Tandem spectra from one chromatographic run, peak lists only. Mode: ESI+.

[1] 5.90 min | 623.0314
{540.0068 : 100; 623.0322 : 83; 477.9861 : 39; 558.0155 : 31; 297.1216 : 24; 455.9842 : 23; 393.9644 : 21; 475.9934 : 20; 415.9701 : 15; 331.9513 : 14; 413.9730 : 11; 541.0020 : 11; 289.9436 : 9; 351.9543 : 8; 583.2507 : 7; 478.9836 : 7; 287.9453 : 7; 339.1702 : 7}

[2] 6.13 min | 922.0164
{922.0127 : 100; 299.1230 : 32; 301.1431 : 17; 560.2568 : 12; 302.1164 : 8; 725.5533 : 8; 135.0016 : 7; 532.3380 : 7; 184.0716 : 7; 473.1949 : 6; 558.2240 : 6; 677.2234 : 6; 506.2631 : 6; 301.0887 : 6; 797.3941 : 6; 175.0299 : 6; 232.0535 : 6; 591.2109 : 5}

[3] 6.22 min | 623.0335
{540.0061 : 100; 623.0287 : 81; 477.9901 : 39; 558.0182 : 34; 475.9919 : 20; 455.9818 : 20; 393.9709 : 19; 413.9732 : 14; 541.0071 : 13; 415.9731 : 13; 331.9520 : 13; 351.9606 : 11; 287.9478 : 9; 457.9861 : 9; 329.9590 : 7; 125.9913 : 7; 289.9376 : 6; 333.9568 : 6}

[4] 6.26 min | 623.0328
{540.0054 : 100; 623.0317 : 92; 477.9887 : 41; 558.0189 : 36; 393.9689 : 28; 455.9824 : 20; 475.9911 : 18; 415.9713 : 17; 331.9527 : 15; 413.9760 : 13; 289.9458 : 10; 477.9360 : 10; 457.9943 : 8; 541.0078 : 7; 351.9664 : 7; 290.9275 : 7; 329.9572 : 7; 411.9785 : 7}

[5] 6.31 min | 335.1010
{149.0220 : 100; 299.1220 : 20; 150.0256 : 11; 245.0805 : 6}

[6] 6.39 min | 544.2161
{487.2798 : 100; 216.9832 : 58; 152.0286 : 38; 341.3066 : 33; 104.1052 : 30; 217.9931 : 30; 146.9782 : 24; 184.0746 : 15; 218.9775 : 15; 184.0556 : 12; 219.9866 : 11; 544.2086 : 11; 488.2649 : 10; 342.3011 : 8; 302.1291 : 7; 216.9407 : 7; 297.0646 : 7; 185.0298 : 6}

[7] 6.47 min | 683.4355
{683.4335 : 100; 184.0722 : 7; 408.2148 : 6; 135.0050 : 5; 297.0648 : 4; 175.0468 : 4; 159.9365 : 3; 332.9311 : 3; 373.2554 : 3; 625.3873 : 3; 402.9551 : 3; 163.0736 : 3}

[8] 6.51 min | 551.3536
{551.3589 : 100; 184.0692 : 50; 301.1493 : 7; 104.1081 : 7; 208.0049 : 6; 461.2641 : 6; 246.9810 : 6; 548.3214 : 4; 95.0787 : 4; 301.1302 : 4; 194.9643 : 4; 185.0702 : 4; 233.1489 : 4; 365.2135 : 4; 362.9545 : 4; 131.0767 : 4; 268.2733 : 3; 171.1091 : 3}

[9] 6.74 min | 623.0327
{540.0083 : 100; 623.0326 : 99; 477.9873 : 35; 558.0184 : 29; 475.9911 : 28; 393.9710 : 26; 455.9855 : 23; 415.9711 : 15; 413.9722 : 13; 289.9442 : 12; 541.0063 : 12; 351.9568 : 11; 184.0729 : 10; 331.9515 : 9; 478.9927 : 7; 373.9604 : 7; 287.9471 : 6; 349.9626 : 5}

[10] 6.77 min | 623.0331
{540.0055 : 100; 623.0329 : 78; 558.0136 : 46; 477.9912 : 32; 393.9695 : 26; 455.9879 : 24; 475.9930 : 19; 415.9767 : 15; 413.9804 : 12; 331.9515 : 11; 289.9442 : 11; 541.0118 : 10; 351.9651 : 9; 353.9607 : 8; 184.0738 : 7; 457.9805 : 7; 391.9711 : 7; 287.9448 : 6}

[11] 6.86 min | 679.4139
{301.1406 : 100; 401.2651 : 88; 184.0698 : 31; 302.1399 : 25; 402.2706 : 18; 401.1837 : 9; 262.9290 : 8; 403.2648 : 8; 401.1400 : 7; 135.0107 : 7; 181.9734 : 6; 270.9695 : 6; 301.0442 : 6; 303.1438 : 6; 312.0685 : 6; 560.2689 : 6; 186.0832 : 5; 545.1238 : 5}

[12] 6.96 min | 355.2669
{184.0721 : 100; 264.2579 : 16; 185.0690 : 14; 189.0020 : 13; 265.2635 : 13; 186.0707 : 9; 133.0659 : 9; 119.0477 : 9; 124.9974 : 9; 271.0012 : 6; 119.0981 : 5; 98.9787 : 5; 96.9901 : 5; 264.2301 : 5}

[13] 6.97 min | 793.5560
{184.0708 : 100; 725.5528 : 27; 666.4519 : 25; 542.4673 : 21; 543.4885 : 21; 542.4976 : 18; 146.9825 : 12; 667.4990 : 11; 667.4677 : 9; 669.5074 : 9; 679.2363 : 7; 727.5493 : 7; 726.5446 : 6; 365.3038 : 6; 190.9063 : 6; 668.5108 : 6; 542.4271 : 6; 651.5344 : 6}

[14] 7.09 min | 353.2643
{184.0727 : 100; 264.2653 : 46; 124.9969 : 20; 353.2636 : 16; 265.2711 : 12; 256.2619 : 6; 185.0767 : 4; 225.0645 : 4; 186.0745 : 4}

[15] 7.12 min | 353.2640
{184.0718 : 100; 264.2644 : 36; 124.9997 : 13; 185.0774 : 8; 353.2689 : 7; 167.0254 : 4; 265.2719 : 4}

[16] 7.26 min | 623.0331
{540.0057 : 100; 623.0314 : 97; 477.9901 : 41; 558.0085 : 26; 475.9925 : 25; 455.9868 : 25; 393.9707 : 23; 413.9759 : 19; 415.9684 : 16; 331.9552 : 14; 541.0135 : 13; 477.9452 : 12; 457.9747 : 10; 269.9384 : 10; 333.9486 : 9; 289.9420 : 8; 351.9615 : 7; 247.9317 : 7}

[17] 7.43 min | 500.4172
{500.4191 : 100; 482.4110 : 47; 216.1139 : 25; 483.4108 : 16; 217.1094 : 12; 216.0833 : 4; 241.2085 : 4; 338.2786 : 4; 174.0309 : 4; 214.1388 : 4; 211.1488 : 4}

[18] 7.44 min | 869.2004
{445.0926 : 100; 447.0920 : 57; 184.0650 : 28; 446.0997 : 23; 449.0853 : 22; 448.0878 : 16; 445.0285 : 8; 447.0309 : 8; 131.0834 : 7; 446.9914 : 7; 134.9939 : 6; 124.0664 : 6; 361.2743 : 6; 380.9163 : 6; 102.0820 : 6; 810.5151 : 6; 226.9457 : 5; 286.9541 : 5}

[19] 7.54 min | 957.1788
{149.0217 : 100; 489.0800 : 40; 491.0791 : 30; 419.0243 : 21; 417.0260 : 21; 299.1206 : 12; 205.0871 : 11; 490.0854 : 9; 245.0782 : 9; 418.0302 : 7; 492.0882 : 7; 150.0225 : 7; 493.0723 : 7}

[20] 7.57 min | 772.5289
{184.0722 : 100; 149.0224 : 29; 164.0098 : 21; 149.0058 : 11; 772.5342 : 9; 245.0762 : 8; 205.0795 : 8; 729.4588 : 8; 491.0796 : 8; 489.0907 : 7; 729.5093 : 6; 385.2624 : 6; 464.2220 : 6; 167.0254 : 6; 185.0663 : 6; 492.0792 : 5; 770.4739 : 5; 120.9325 : 5}

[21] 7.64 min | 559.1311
{559.1277 : 100; 225.0398 : 3; 301.0498 : 3; 286.9906 : 2; 227.0443 : 2; 203.0652 : 2; 224.0676 : 2; 226.0466 : 2; 357.0658 : 2; 204.0790 : 2; 358.0658 : 2; 149.0276 : 1; 300.0397 : 1; 356.0688 : 1; 299.0685 : 1; 288.0121 : 1; 285.9983 : 1; 359.0320 : 1}

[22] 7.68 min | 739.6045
{381.2947 : 100; 184.0718 : 32; 382.2993 : 23; 601.5174 : 5}

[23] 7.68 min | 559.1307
{559.1279 : 100; 203.0715 : 16; 149.0226 : 15; 150.0290 : 10; 223.0614 : 8; 135.0007 : 8; 359.2457 : 7; 225.0392 : 6; 341.2252 : 6; 358.0551 : 6; 557.2337 : 5; 160.0817 : 5; 299.0635 : 5; 106.0686 : 5; 356.0708 : 5; 227.0399 : 5; 415.2662 : 5; 161.0183 : 5}

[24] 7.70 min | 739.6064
{184.0721 : 100; 381.2965 : 87; 382.2998 : 17; 601.5205 : 12; 602.5197 : 7; 185.0727 : 6}

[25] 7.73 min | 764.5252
{184.0725 : 100; 146.9819 : 16; 703.4642 : 15; 164.0092 : 13; 625.5301 : 10; 339.2885 : 9; 623.4924 : 8; 579.4734 : 7; 601.5121 : 7; 120.9614 : 7; 203.1796 : 6; 624.5043 : 6; 185.0774 : 5; 762.5101 : 5; 186.0773 : 4; 625.4674 : 4; 704.4777 : 4; 721.4683 : 4}

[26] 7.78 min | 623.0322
{540.0052 : 100; 623.0286 : 78; 477.9897 : 39; 558.0154 : 32; 475.9933 : 24; 455.9800 : 20; 393.9683 : 19; 541.0057 : 14; 413.9778 : 14; 331.9423 : 12; 415.9689 : 11; 289.9423 : 10; 290.9222 : 10; 354.9423 : 9; 351.9512 : 9; 373.9666 : 9; 287.9449 : 8; 457.9846 : 7}

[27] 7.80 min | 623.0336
{540.0045 : 100; 623.0336 : 93; 477.9877 : 37; 558.0198 : 29; 475.9975 : 26; 393.9686 : 22; 415.9688 : 16; 455.9883 : 16; 413.9677 : 14; 351.9572 : 11; 331.9493 : 10; 559.0236 : 9; 125.9856 : 8; 478.9879 : 7; 373.9722 : 7; 540.9974 : 7; 289.9477 : 7; 248.9841 : 6}

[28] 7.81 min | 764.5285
{184.0723 : 100; 164.0068 : 15; 185.0735 : 14; 703.4702 : 12; 623.4960 : 10; 339.2837 : 9; 764.5214 : 7; 146.9853 : 6; 601.5144 : 5; 579.4743 : 5; 762.5611 : 5; 626.5118 : 5; 704.4236 : 4; 625.5170 : 4; 557.4885 : 4}

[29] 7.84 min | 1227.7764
{366.1363 : 100; 204.0856 : 53; 186.0745 : 21; 367.1418 : 16; 520.5073 : 6; 205.0869 : 5}

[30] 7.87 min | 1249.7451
{1249.7501 : 100; 184.0743 : 8; 366.1183 : 4; 186.0780 : 4; 140.0693 : 4; 703.4697 : 3; 159.1183 : 3; 367.1472 : 3; 829.5291 : 3; 786.5004 : 3; 310.1858 : 3; 794.4604 : 3; 1245.7906 : 2}

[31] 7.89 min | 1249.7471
{1249.7450 : 100; 697.5206 : 19; 697.4783 : 13; 726.5517 : 6; 638.4610 : 6; 884.6295 : 5; 140.0613 : 5; 698.5168 : 5; 769.4858 : 5; 804.5563 : 5; 204.0844 : 4; 366.1400 : 4; 522.8518 : 4; 727.6321 : 4}

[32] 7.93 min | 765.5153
{184.0713 : 100; 514.4565 : 29; 638.4498 : 24; 697.5195 : 19; 146.9796 : 14; 164.0072 : 11; 639.4561 : 11; 515.4622 : 10; 698.5292 : 8; 623.4991 : 8; 185.0773 : 7; 703.4622 : 7; 625.5154 : 6; 514.3602 : 5; 120.9640 : 4}

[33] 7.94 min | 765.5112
{184.0718 : 100; 514.4585 : 29; 638.4437 : 24; 697.5189 : 20; 639.4572 : 12; 146.9799 : 12; 515.4609 : 11; 698.5317 : 8; 164.0082 : 8; 185.0736 : 7; 703.4730 : 6; 625.5206 : 6; 627.5356 : 6; 623.5014 : 5; 339.2897 : 4}

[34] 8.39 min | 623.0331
{540.0068 : 100; 623.0306 : 95; 477.9919 : 38; 558.0161 : 33; 393.9681 : 23; 455.9854 : 22; 476.0002 : 20; 477.9479 : 15; 541.0134 : 15; 413.9825 : 13; 245.9330 : 13; 475.9407 : 12; 415.9734 : 12; 125.9946 : 12; 478.9924 : 12; 290.9319 : 10; 539.8952 : 10; 226.9550 : 9}

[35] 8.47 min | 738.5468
{184.0719 : 100; 738.5497 : 82; 558.4785 : 13; 146.9797 : 12; 185.0725 : 6; 164.0099 : 5; 226.9466 : 5; 679.4743 : 5; 361.2649 : 5; 533.4947 : 4; 682.4115 : 4}

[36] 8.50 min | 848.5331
{780.5479 : 100; 146.9810 : 86; 184.0702 : 73; 597.4776 : 56; 721.4736 : 48; 781.5455 : 33; 722.4861 : 27; 575.5044 : 23; 782.5627 : 21; 185.0777 : 20; 723.4949 : 18; 598.4653 : 17; 528.4592 : 14; 721.4001 : 14; 164.9930 : 13; 225.1110 : 11; 576.5126 : 11; 599.4998 : 10}

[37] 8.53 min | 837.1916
{184.0719 : 100; 837.1995 : 40; 146.9815 : 11; 780.5543 : 9; 226.9426 : 6; 299.0565 : 5; 185.0775 : 5; 200.9531 : 4; 597.4890 : 4}

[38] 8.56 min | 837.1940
{184.0718 : 100; 837.1951 : 30; 146.9809 : 13; 226.9529 : 9; 780.5287 : 8; 185.0790 : 6; 299.0547 : 4; 362.9194 : 4}

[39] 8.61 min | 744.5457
{184.0697 : 100; 603.5316 : 68; 200.9514 : 19; 604.5373 : 17; 185.0769 : 14; 265.2478 : 14; 601.5239 : 12; 740.5640 : 10; 741.5734 : 9; 120.9662 : 9; 682.4688 : 9; 146.9807 : 8; 558.5031 : 8; 163.9944 : 8; 336.9272 : 8; 559.4975 : 8; 308.2763 : 7; 560.4822 : 7}

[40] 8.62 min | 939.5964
{939.5978 : 100; 937.5685 : 3; 806.5652 : 3; 146.9793 : 2; 661.4133 : 2; 623.4908 : 2; 812.5065 : 2; 813.5419 : 1; 624.5092 : 1; 804.5521 : 1; 184.0750 : 1; 200.9531 : 1; 621.4914 : 1; 747.4791 : 1; 528.3090 : 1; 219.1733 : 1; 601.5176 : 1; 748.5102 : 1}

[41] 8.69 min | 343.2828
{184.0715 : 100; 264.2666 : 75; 265.2702 : 17; 124.9983 : 15; 185.0741 : 14; 264.1905 : 5; 256.2635 : 4}

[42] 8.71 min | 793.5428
{184.0715 : 100; 666.4788 : 57; 542.4880 : 56; 725.5511 : 48; 667.4849 : 23; 146.9799 : 21; 543.4915 : 21; 726.5590 : 20; 164.0100 : 14; 649.5121 : 14; 650.5256 : 9; 185.0760 : 8; 668.4952 : 6; 120.9625 : 6; 790.5449 : 5; 748.5047 : 5; 727.5498 : 4; 341.3009 : 4}

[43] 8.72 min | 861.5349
{666.4807 : 100; 542.4907 : 88; 725.5538 : 86; 667.4805 : 35; 726.5552 : 33; 543.4944 : 28; 146.9829 : 21; 520.5109 : 9; 184.0707 : 9; 727.5618 : 9; 668.4758 : 7; 726.4636 : 6; 725.3641 : 6; 146.9639 : 6; 666.3694 : 6; 544.4982 : 6; 164.9901 : 5; 666.3174 : 4}

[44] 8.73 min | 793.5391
{184.0717 : 100; 666.4785 : 58; 542.4899 : 56; 725.5518 : 40; 543.4934 : 23; 667.4836 : 23; 146.9805 : 21; 726.5547 : 20; 164.0096 : 13; 649.5104 : 9; 185.0757 : 9; 650.5168 : 9; 727.5624 : 6; 653.5453 : 5; 666.3695 : 5; 748.4882 : 4; 120.9661 : 4; 668.4725 : 4}

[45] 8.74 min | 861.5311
{725.5553 : 100; 666.4821 : 98; 542.4864 : 70; 667.4859 : 48; 726.5560 : 44; 543.4916 : 33; 146.9793 : 15; 184.0743 : 15; 668.4737 : 11; 727.5549 : 11; 146.9564 : 5; 666.2820 : 4; 728.5662 : 4}

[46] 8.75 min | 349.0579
{184.0723 : 100; 264.2680 : 93; 124.9988 : 17; 184.0258 : 10; 223.2322 : 7; 212.9974 : 6; 124.9704 : 6}

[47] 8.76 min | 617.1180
{617.1216 : 100; 299.0628 : 5; 301.0486 : 4; 560.2415 : 4; 300.0796 : 3; 539.9938 : 3; 223.0626 : 2; 300.0563 : 2; 303.0250 : 2}

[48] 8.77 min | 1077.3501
{725.5572 : 100; 726.5604 : 40; 666.4798 : 19; 667.4941 : 8; 667.4663 : 8; 727.5623 : 7; 668.4868 : 6; 806.5828 : 6; 184.0713 : 6}

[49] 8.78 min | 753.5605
{184.0721 : 100; 666.4843 : 25; 725.5471 : 19; 146.9810 : 17; 542.4855 : 12; 389.3048 : 9; 667.4850 : 8; 721.4839 : 8; 597.4859 : 7; 726.5568 : 7; 721.4517 : 5; 543.4972 : 5; 727.5670 : 5; 726.5141 : 5; 390.3002 : 5}

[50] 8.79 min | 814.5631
{184.0732 : 100; 146.9801 : 43; 755.5085 : 27; 355.0709 : 23; 812.5272 : 15; 239.0930 : 15; 299.0594 : 15; 631.4890 : 14; 756.4980 : 12; 814.5732 : 12; 632.5154 : 10; 167.0577 : 10; 629.4959 : 7; 225.0371 : 6; 356.0636 : 6; 285.0125 : 5; 303.0148 : 5; 359.0257 : 5}

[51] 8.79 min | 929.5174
{725.5582 : 100; 666.4837 : 57; 726.5611 : 45; 542.4916 : 40; 667.4820 : 29; 146.9811 : 11; 543.4948 : 11; 542.4332 : 10; 727.5594 : 10; 666.3831 : 8; 725.3907 : 7; 726.4355 : 6; 184.0717 : 5; 667.4058 : 5; 668.4754 : 5; 806.5780 : 5; 726.3957 : 4}

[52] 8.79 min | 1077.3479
{725.5569 : 100; 726.5591 : 32; 666.4896 : 17; 727.5623 : 14; 667.4905 : 8; 184.0724 : 6; 725.4224 : 5; 226.9514 : 4}

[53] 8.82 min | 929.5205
{725.5530 : 100; 485.3597 : 82; 726.5609 : 57; 666.4837 : 48; 542.4906 : 32; 667.4843 : 27; 486.3612 : 20; 727.5590 : 12; 543.4907 : 11; 666.3644 : 8; 146.9836 : 7; 668.5018 : 6; 469.3530 : 6; 184.0747 : 6; 485.2793 : 6; 927.7479 : 6; 544.4874 : 5; 806.5499 : 5}

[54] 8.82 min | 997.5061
{725.5558 : 100; 666.4843 : 62; 726.5627 : 53; 667.4795 : 23; 542.4959 : 20; 725.4758 : 17; 543.4936 : 12; 727.5680 : 11; 666.3812 : 8; 806.5580 : 7; 726.4604 : 7; 793.5431 : 7; 794.5326 : 6; 146.9856 : 5; 668.4821 : 5; 146.9434 : 5; 104.1016 : 5; 788.5663 : 5}

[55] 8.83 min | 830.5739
{184.0727 : 100; 647.5027 : 20; 146.9780 : 16; 299.0615 : 15; 355.0656 : 14; 239.0918 : 14; 771.4993 : 12; 725.5529 : 12; 225.0440 : 10; 185.0766 : 9; 167.0548 : 7; 542.4995 : 7; 666.4792 : 7; 666.4485 : 7; 356.0537 : 6; 429.0760 : 6; 306.9801 : 5; 648.4960 : 5}

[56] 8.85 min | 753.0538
{184.0723 : 100; 725.5570 : 45; 666.4762 : 37; 542.4901 : 31; 389.3070 : 27; 146.9809 : 25; 726.5693 : 19; 667.4782 : 17; 597.4884 : 12; 721.4786 : 10; 390.3036 : 8; 612.5435 : 8; 543.4929 : 7; 571.4661 : 7; 146.9601 : 7; 549.4865 : 7; 722.4683 : 6; 575.5002 : 6}

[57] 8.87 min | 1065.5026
{725.5597 : 100; 184.0730 : 88; 726.5607 : 46; 666.4841 : 41; 667.4945 : 15; 542.5015 : 14; 727.5689 : 14; 725.4595 : 11; 703.5544 : 11; 780.5272 : 8; 806.5336 : 6; 789.5385 : 5; 667.3997 : 5; 725.3397 : 5; 543.4879 : 5; 668.4691 : 5; 781.5552 : 4; 812.5134 : 4}

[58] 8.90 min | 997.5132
{725.5530 : 100; 726.5605 : 76; 666.4774 : 60; 542.4894 : 42; 667.4942 : 34; 995.6349 : 21; 727.5721 : 18; 542.4540 : 17; 725.4496 : 16; 543.4805 : 12; 226.9349 : 10; 780.5365 : 10; 667.3979 : 9; 806.5792 : 7; 807.5804 : 6; 666.3450 : 6; 669.3894 : 5; 781.5449 : 5}

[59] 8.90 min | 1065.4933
{725.5529 : 100; 184.0721 : 95; 726.5616 : 44; 666.4871 : 29; 667.4868 : 19; 727.5670 : 15; 184.0430 : 11; 542.4814 : 8; 185.0756 : 8; 146.9782 : 7; 703.5460 : 7; 806.5502 : 7; 104.1119 : 6; 543.4813 : 5; 780.5552 : 4}

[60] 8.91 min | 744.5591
{184.0726 : 100; 603.5331 : 35; 200.9518 : 14; 604.5471 : 14; 666.4888 : 10; 603.4330 : 9; 185.0749 : 7; 542.4445 : 7; 109.1018 : 6; 265.2479 : 6; 125.0025 : 6; 226.9442 : 6; 146.9795 : 5; 725.5347 : 5; 542.4865 : 5; 742.5612 : 5; 149.1308 : 4; 163.9998 : 4}

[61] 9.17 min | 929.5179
{725.5571 : 100; 726.5646 : 50; 667.4875 : 19; 793.5412 : 13; 727.5596 : 12; 666.4751 : 11; 927.7398 : 11; 666.4216 : 9; 226.9458 : 9; 294.9335 : 9; 728.5897 : 8; 727.5230 : 8; 927.6362 : 7; 727.4835 : 6; 725.2849 : 6; 796.5141 : 6; 667.4425 : 5; 793.4557 : 5}

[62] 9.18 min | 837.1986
{837.1979 : 100; 184.0707 : 36; 299.0579 : 23; 226.9481 : 23; 300.0569 : 18; 239.0732 : 15; 355.0565 : 13; 666.4741 : 11; 780.5524 : 10; 356.0623 : 9; 200.9519 : 8; 362.9240 : 8; 358.0657 : 7; 355.0311 : 7; 149.0027 : 7; 146.9794 : 7; 301.0551 : 7; 420.9883 : 6}

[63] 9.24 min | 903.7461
{903.7423 : 100; 623.5039 : 18; 621.4814 : 17; 599.4902 : 12; 623.4567 : 9; 226.9463 : 7; 624.5021 : 7; 601.5092 : 7; 600.4948 : 6; 625.5026 : 6; 604.5490 : 6; 666.4949 : 6; 599.4419 : 6; 603.5408 : 6; 576.5184 : 5; 602.5165 : 5; 622.4413 : 5; 621.4092 : 5}

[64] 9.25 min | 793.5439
{184.0721 : 100; 666.4835 : 64; 542.4926 : 36; 725.5624 : 33; 146.9803 : 27; 667.4916 : 17; 726.5613 : 16; 543.4930 : 11; 725.4810 : 7; 185.0788 : 5; 216.9209 : 5; 544.4622 : 4; 649.5212 : 4; 650.4910 : 4; 200.9566 : 4}

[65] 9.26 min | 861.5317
{725.5536 : 100; 666.4814 : 87; 542.4841 : 52; 667.4767 : 50; 726.5665 : 38; 146.9772 : 32; 543.4920 : 21; 726.5203 : 19; 184.0772 : 15; 226.9502 : 12; 543.4307 : 11; 520.5103 : 10; 668.4962 : 9; 544.4922 : 9; 726.4523 : 9; 313.2611 : 7; 725.3610 : 7; 858.7982 : 7}

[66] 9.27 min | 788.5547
{184.0722 : 100; 146.9803 : 25; 666.4780 : 19; 542.4897 : 13; 729.4750 : 12; 649.5180 : 10; 605.4864 : 9; 164.0089 : 8; 730.4746 : 6; 244.9778 : 6; 542.4418 : 6; 729.4270 : 5; 167.9785 : 5; 120.9619 : 5; 158.9630 : 5; 606.5071 : 5; 747.4944 : 5; 226.9540 : 4}

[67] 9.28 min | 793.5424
{542.4913 : 100; 666.4810 : 97; 184.0718 : 67; 725.5472 : 58; 667.4803 : 31; 543.4858 : 31; 726.5651 : 20; 146.9788 : 16; 164.0016 : 12; 649.4954 : 10; 544.5000 : 10; 790.5185 : 9; 668.4781 : 9; 727.5599 : 8; 120.9644 : 8; 667.3999 : 8; 320.8578 : 7; 725.3827 : 7}

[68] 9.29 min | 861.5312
{858.2036 : 100; 859.2083 : 80; 666.4758 : 54; 725.5436 : 43; 542.4874 : 39; 857.1998 : 28; 726.5494 : 19; 543.4822 : 13; 859.0829 : 10; 667.4925 : 10; 858.0554 : 10; 216.9263 : 9; 146.9853 : 6; 857.1016 : 6; 226.9514 : 6; 668.4939 : 6; 858.9677 : 5; 857.9500 : 5}

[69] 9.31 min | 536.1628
{299.0591 : 100; 167.0535 : 33; 300.0621 : 25; 344.9783 : 16; 415.0323 : 14; 359.0295 : 14; 239.0894 : 12; 281.0531 : 12; 301.0591 : 9; 345.9720 : 8; 225.0404 : 7; 149.0429 : 7; 169.0539 : 5; 417.0299 : 5; 223.0562 : 4}

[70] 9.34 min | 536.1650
{299.0618 : 100; 167.0517 : 54; 344.9603 : 26; 300.0623 : 26; 301.0560 : 24; 225.0406 : 23; 239.0904 : 21; 149.0465 : 19; 359.0224 : 14; 281.0500 : 13; 415.0460 : 12; 264.2679 : 12; 345.9876 : 10; 134.9986 : 9; 417.0269 : 9; 223.0648 : 9; 283.0273 : 8; 168.0598 : 7}

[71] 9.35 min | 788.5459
{184.0724 : 100; 146.9799 : 31; 164.0082 : 16; 542.4925 : 15; 666.4834 : 14; 729.4655 : 11; 185.0771 : 11; 605.4943 : 10; 226.9460 : 10; 649.4875 : 8; 542.4501 : 7; 725.5332 : 7; 200.9378 : 7; 730.4510 : 6; 543.5018 : 6; 378.9230 : 6; 605.4231 : 6; 730.4933 : 5}

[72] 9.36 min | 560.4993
{560.4948 : 100; 191.0289 : 5; 226.9501 : 4; 353.9445 : 4; 216.9141 : 3; 520.3760 : 3; 286.9843 : 3}

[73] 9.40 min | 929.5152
{725.5622 : 100; 726.5607 : 38; 226.9485 : 25; 666.4822 : 18; 667.4752 : 11; 542.4782 : 8; 666.4354 : 8; 725.3878 : 7; 727.5755 : 7; 790.5511 : 7; 797.5232 : 6; 796.5447 : 6; 794.6040 : 6; 352.8965 : 6; 560.5046 : 5; 793.5397 : 5; 927.6531 : 5; 569.3925 : 5}

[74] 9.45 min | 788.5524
{184.0739 : 100; 146.9807 : 29; 542.4882 : 19; 729.4799 : 18; 649.5226 : 10; 279.2694 : 9; 378.9220 : 9; 725.5422 : 8; 185.0774 : 8; 666.4525 : 7; 226.9501 : 6; 167.9754 : 6; 605.4883 : 6; 220.1781 : 6; 125.0002 : 6; 378.9484 : 6; 280.2768 : 5; 542.4366 : 5}

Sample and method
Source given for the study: animalia
MS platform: maXis
Preparation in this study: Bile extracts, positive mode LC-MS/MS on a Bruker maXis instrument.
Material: bile
Method: positive mode LC-MS/MS, maXis
Project: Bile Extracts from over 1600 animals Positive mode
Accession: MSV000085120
